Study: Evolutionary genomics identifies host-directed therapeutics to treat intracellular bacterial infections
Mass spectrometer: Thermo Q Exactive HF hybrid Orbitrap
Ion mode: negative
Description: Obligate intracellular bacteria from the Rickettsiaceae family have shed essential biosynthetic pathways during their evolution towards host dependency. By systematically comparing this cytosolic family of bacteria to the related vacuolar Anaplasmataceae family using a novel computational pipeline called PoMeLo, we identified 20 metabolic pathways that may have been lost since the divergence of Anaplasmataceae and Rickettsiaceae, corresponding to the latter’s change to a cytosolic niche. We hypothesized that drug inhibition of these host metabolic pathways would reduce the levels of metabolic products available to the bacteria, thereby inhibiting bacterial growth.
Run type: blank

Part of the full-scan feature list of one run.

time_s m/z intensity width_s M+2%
61 336.859 8.5e6 1 -
61 326.830 1.4e6 1 -
61 482.789 1.4e6 1 -
61 214.071 8.3e5 1 -
61 240.911 7.3e5 1 -
61 554.719 7.1e5 1 -
61 207.919 6.0e5 1 -
61 197.890 6.3e5 1 -
63 168.989 7.5e6 1 -
63 212.979 5.2e6 1 -
63 231.932 2.7e6 3 -
63 138.020 1.2e6 1 -
64 293.179 6.0e6 3 -
64 337.206 1.2e6 2 22
64 149.077 1.4e7 2 -
64 148.071 1.4e6 2 -
64 279.164 7.5e5 2 -
65 165.979 1.2e6 2 -
65 309.174 4.7e6 2 1
66 265.148 3.3e7 2 4
66 91.004 1.0e7 7 -
66 121.029 1.4e6 2 -
66 411.078 7.1e5 2 -
66 531.303 6.3e5 2 -
66 293.176 6.7e6 2 2
66 155.874 6.7e5 4 -
67 178.880 3.2e6 2 -
67 180.879 1.3e6 2 -
67 381.232 6.7e5 2 -
67 162.982 2.6e6 2 -
67 118.993 1.3e6 2 -
67 311.169 9.8e5 3 6
68 339.265 9.1e6 2 2
68 353.201 4.2e6 2 4
68 213.015 1.1e6 2 -
68 402.261 8.6e5 2 -
68 196.025 7.2e5 2 -
68 426.968 6.5e5 2 -
69 297.153 5.8e5 2 7
69 221.082 7.0e5 2 -
